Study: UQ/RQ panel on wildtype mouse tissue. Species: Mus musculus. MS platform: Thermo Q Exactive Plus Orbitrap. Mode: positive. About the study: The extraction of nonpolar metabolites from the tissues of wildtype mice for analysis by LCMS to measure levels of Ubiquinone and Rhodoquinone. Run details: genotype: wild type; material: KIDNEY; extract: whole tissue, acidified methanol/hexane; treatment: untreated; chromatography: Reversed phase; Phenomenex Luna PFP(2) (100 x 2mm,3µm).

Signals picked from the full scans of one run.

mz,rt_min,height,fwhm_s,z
762.667,5.32,5.2e4,4,1
859.694,5.32,5.1e4,7,-
610.612,5.32,4.9e4,17,-
879.743,5.32,4.8e4,4,-
962.773,5.32,2.8e4,7,-
822.735,5.32,2.7e4,7,-
819.622,5.32,2.1e4,10,-
617.591,5.33,6.6e4,12,-
941.747,5.33,5.5e4,4,-
812.729,5.33,2.6e4,8,-
813.638,5.33,2.4e4,4,-
764.682,5.33,2.2e4,6,1
741.597,5.34,5.1e4,6,1
899.749,5.34,4.1e4,10,-
776.566,5.34,2.9e4,87,-
753.537,5.34,2.4e4,10,1
953.701,5.35,2.7e4,11,-
761.591,5.35,2.1e4,8,-
757.573,5.36,5.4e4,6,-
758.572,5.36,4.3e4,12,1
806.700,5.36,3.7e4,6,1
817.701,5.36,3.5e4,8,1
948.743,5.36,2.7e4,5,-
833.716,5.36,2.4e4,7,-
769.545,5.36,2.2e4,24,-
818.724,5.36,1.8e4,7,-
715.587,5.37,6.3e4,4,-
861.762,5.37,5.2e4,7,-
732.562,5.37,5.0e4,6,1
845.696,5.37,4.5e4,6,-
666.697,5.37,3.4e4,10,-
635.463,5.37,3.3e4,51,-
729.556,5.37,2.5e4,3,-
774.558,5.37,2.2e4,12,-
702.535,5.37,2.2e4,9,-
605.411,5.37,2.2e4,24,-
941.788,5.38,5.8e4,3,-
861.740,5.38,4.6e4,5,-
845.686,5.38,4.1e4,6,-
947.728,5.38,4.1e4,6,-
614.488,5.38,3.6e4,109,-
733.550,5.38,2.1e4,15,-
617.496,5.38,1.9e4,14,-
765.535,5.38,1.7e4,6,-
613.489,5.39,3.0e4,4,-
846.650,5.39,2.1e4,4,-
878.747,5.40,5.5e4,13,-
925.700,5.40,3.8e4,4,-
705.531,5.40,2.2e4,7,-
835.586,5.40,2.1e4,5,-
686.423,5.41,2.8e4,6,-
848.765,5.41,2.1e4,8,-
658.636,5.41,2.1e4,6,1
994.795,5.42,4.1e4,7,-
744.555,5.42,2.3e4,12,1
996.805,5.42,2.1e4,7,-
769.558,5.42,2.0e4,9,-
600.468,5.43,4.3e4,28,-
738.517,5.43,3.2e4,6,1
981.652,5.43,2.6e4,5,-
790.533,5.43,2.1e4,4,-
765.522,5.43,2.1e4,6,-
960.836,5.43,1.9e4,10,-
715.581,5.43,1.9e4,4,-
767.521,5.43,1.9e4,6,-
661.502,5.44,2.3e4,24,-
825.587,5.44,1.9e4,4,-
629.499,5.44,1.8e4,33,-
649.442,5.44,1.8e4,36,-
787.614,5.44,1.7e4,15,-
672.628,5.45,4.3e4,7,1
824.596,5.45,2.9e4,3,-
660.494,5.45,2.7e4,187,-
810.733,5.45,2.0e4,9,-
661.492,5.45,1.9e4,12,-
685.402,5.46,5.8e4,4,-
737.549,5.46,5.5e4,57,-
859.684,5.46,4.1e4,8,-
873.755,5.46,2.6e4,3,-
753.562,5.46,2.5e4,8,-
791.548,5.46,2.3e4,49,-
903.773,5.46,2.2e4,6,-
958.826,5.46,2.1e4,9,-
977.706,5.46,2.0e4,9,-
746.553,5.46,1.9e4,10,-
875.647,5.46,1.8e4,2,-
673.523,5.46,1.7e4,33,-
925.715,5.47,6.7e4,4,-
972.787,5.47,4.2e4,11,-
839.744,5.47,3.6e4,6,-
828.705,5.47,2.6e4,6,-
780.558,5.47,2.2e4,6,-
740.595,5.48,3.0e4,4,-
861.616,5.48,2.4e4,10,-
963.720,5.48,1.8e4,4,-
857.672,5.49,5.6e4,6,-
853.746,5.49,2.8e4,12,-
934.806,5.49,1.9e4,7,-
852.752,5.50,3.2e4,7,-
932.791,5.51,4.8e4,4,-
902.795,5.51,4.0e4,5,1
656.522,5.51,1.7e4,45,-
689.524,5.52,1.7e4,8,-
876.781,5.55,6.5e4,10,1
850.770,5.55,2.7e4,3,-
750.518,5.55,2.2e4,6,-
907.730,5.56,5.7e4,4,-
717.435,5.56,2.1e4,6,-
837.622,5.57,6.1e4,6,-
821.662,5.57,6.0e4,5,1
814.674,5.57,5.5e4,6,-
855.726,5.57,3.9e4,6,1
645.500,5.57,2.2e4,14,-
852.765,5.57,1.8e4,3,-
790.698,5.58,4.7e4,6,1
931.648,5.58,3.2e4,12,-
659.511,5.58,1.8e4,46,-
877.756,5.59,4.1e4,6,-
817.721,5.59,2.8e4,9,1
788.640,5.59,2.6e4,20,-
702.523,5.59,2.2e4,7,-
879.783,5.59,2.1e4,5,-
975.742,5.60,4.3e4,4,1
957.665,5.60,4.0e4,11,-
933.675,5.60,3.2e4,7,-
958.656,5.60,2.7e4,5,-
769.657,5.60,2.6e4,4,-
964.797,5.60,2.1e4,7,-
970.790,5.61,5.9e4,9,1
764.680,5.61,4.7e4,6,1
785.605,5.61,4.6e4,6,1
850.762,5.61,3.9e4,7,-
738.517,5.61,3.3e4,11,-
760.589,5.61,3.1e4,67,-
851.744,5.61,3.0e4,9,-
991.718,5.61,2.7e4,7,1
906.795,5.61,2.5e4,4,-
787.630,5.61,2.4e4,14,-
777.571,5.61,2.0e4,31,-
774.573,5.61,1.9e4,13,-
865.656,5.62,6.6e4,7,-
943.705,5.62,6.1e4,12,-
685.411,5.62,5.6e4,5,-
849.776,5.62,3.1e4,7,-
969.736,5.62,2.8e4,4,-
765.532,5.62,2.2e4,10,-
759.583,5.62,2.0e4,5,-
622.648,5.62,1.9e4,5,-
677.479,5.62,1.8e4,9,-
738.659,5.62,1.7e4,9,1
839.665,5.63,5.6e4,6,-
794.593,5.63,4.0e4,4,-
808.575,5.63,3.7e4,34,-
982.278,5.63,2.1e4,17,-
753.540,5.63,1.9e4,9,-
834.724,5.64,6.7e4,6,1
906.778,5.64,3.7e4,4,-
966.680,5.64,2.6e4,7,-
940.760,5.65,5.9e4,5,-
927.712,5.65,4.1e4,9,-
860.740,5.65,3.9e4,7,-
652.660,5.65,2.3e4,13,1
761.590,5.65,2.1e4,6,-
857.774,5.66,5.0e4,9,-
766.531,5.66,4.8e4,74,-
840.763,5.66,4.7e4,9,1
942.697,5.66,4.5e4,6,-
875.765,5.66,3.0e4,6,-
838.610,5.66,2.1e4,7,-
889.782,5.67,6.9e4,7,-
610.612,5.67,4.6e4,5,-
902.792,5.67,2.4e4,6,-
955.710,5.67,2.3e4,13,-
750.522,5.67,1.9e4,7,-
974.837,5.67,1.9e4,8,-
940.756,5.68,5.2e4,4,-
942.823,5.68,4.9e4,5,-
930.796,5.68,2.4e4,11,-
808.729,5.68,2.1e4,2,-
638.649,5.68,1.7e4,4,-
863.616,5.69,6.4e4,4,-
613.615,5.69,5.7e4,83,-
883.653,5.69,5.6e4,7,1
917.666,5.69,4.7e4,6,-
907.689,5.69,4.1e4,6,1
953.728,5.69,3.5e4,5,-
796.673,5.69,2.6e4,4,-
777.582,5.69,2.4e4,6,-
876.798,5.69,2.4e4,4,-
903.756,5.69,2.3e4,4,-
759.580,5.69,2.2e4,5,-
790.558,5.69,2.1e4,14,-
905.629,5.69,2.0e4,6,-
960.852,5.69,1.9e4,7,1
963.720,5.69,1.8e4,7,-
972.811,5.70,6.2e4,6,1
617.520,5.70,3.6e4,9,-
993.725,5.70,3.5e4,5,1
621.445,5.70,3.5e4,8,-
732.549,5.70,3.1e4,6,-
